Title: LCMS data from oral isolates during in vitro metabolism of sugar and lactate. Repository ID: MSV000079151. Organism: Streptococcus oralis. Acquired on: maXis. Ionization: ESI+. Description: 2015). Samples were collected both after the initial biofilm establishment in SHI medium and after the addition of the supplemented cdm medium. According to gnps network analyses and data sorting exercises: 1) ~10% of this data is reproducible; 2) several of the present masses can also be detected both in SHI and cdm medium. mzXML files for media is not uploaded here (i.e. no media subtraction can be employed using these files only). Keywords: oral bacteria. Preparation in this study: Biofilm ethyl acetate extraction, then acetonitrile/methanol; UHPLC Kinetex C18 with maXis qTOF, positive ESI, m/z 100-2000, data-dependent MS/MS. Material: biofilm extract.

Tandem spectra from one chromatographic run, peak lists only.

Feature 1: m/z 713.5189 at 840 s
147.091 4
150.127 21
151.132 4
264.262 4
265.963 4
275.172 4
281.067 5
426.408 4
513.335 6
523.225 4
529.481 4
588.523 6
608.898 4
694.062 4
697.989 4
710.647 7
711.511 4
713.514 100

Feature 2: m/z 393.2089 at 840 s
155.137 9
226.948 11
257.940 10
265.963 8
328.980 7
350.134 5
350.261 12
376.352 8
391.195 18
391.360 12
393.211 100

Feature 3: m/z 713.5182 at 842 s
150.127 55
180.141 12
226.953 15
245.229 14
263.070 16
270.972 12
319.017 12
443.169 13
472.349 20
575.508 11
673.527 11
677.919 21
710.544 13
710.756 20
711.367 19
711.433 15
711.639 22
713.519 100

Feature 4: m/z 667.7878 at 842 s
108.080 41
111.122 38
150.124 46
226.945 42
261.127 88
270.981 36
311.297 100
351.995 36
430.920 32
463.229 33
469.333 74
470.329 55
535.432 46
558.852 39
629.540 35
665.480 45
665.569 45
667.784 88

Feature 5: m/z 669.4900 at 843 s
210.226 5
226.950 6
260.070 5
268.968 5
311.299 12
469.314 11
511.411 5
587.496 4
601.524 10
609.488 5
626.534 4
666.630 6
667.024 4
667.586 7
667.646 5
667.778 5
667.799 5
669.491 100

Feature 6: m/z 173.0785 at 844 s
158.091 4
159.096 5
160.106 7
171.064 4
171.093 4
173.077 100

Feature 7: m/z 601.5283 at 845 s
90.976 10
135.000 9
213.000 8
256.911 9
270.976 8
336.929 8
421.131 10
490.824 9
515.433 9
557.448 8
560.407 11
562.506 12
563.373 8
569.488 8
581.591 8
598.527 19
599.514 30
601.523 100

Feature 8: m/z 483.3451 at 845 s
150.129 8
185.884 9
226.945 7
242.292 6
249.259 7
266.210 7
329.173 6
331.200 11
409.422 8
438.897 6
450.231 9
466.524 6
480.264 9
480.549 27
481.450 7
481.503 7
481.551 18
483.342 100

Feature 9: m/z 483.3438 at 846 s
202.983 6
203.071 4
217.103 4
226.944 4
244.951 4
262.950 4
329.171 4
369.346 5
454.422 6
460.859 4
464.339 4
464.498 4
465.537 5
480.450 5
480.545 12
481.268 4
481.557 12
483.342 100

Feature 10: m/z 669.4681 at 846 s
129.985 10
150.127 28
226.944 19
311.293 21
336.913 10
362.924 19
396.911 10
469.336 10
498.913 13
512.377 12
626.990 12
666.594 11
667.084 10
667.460 28
667.569 12
667.685 13
667.783 28
669.467 100

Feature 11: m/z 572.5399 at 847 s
107.972 15
124.087 15
158.960 17
167.988 14
201.166 19
216.927 13
226.957 16
243.206 20
268.293 14
282.286 15
312.324 19
469.329 15
512.491 19
530.526 21
531.255 13
533.358 13
569.659 17
572.534 100

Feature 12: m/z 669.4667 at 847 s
120.077 12
136.116 13
150.128 31
218.157 12
226.950 17
497.332 15
500.439 14
568.444 18
624.511 13
625.526 14
629.549 13
636.525 15
666.630 17
667.457 42
667.592 16
667.638 14
667.780 30
669.465 100
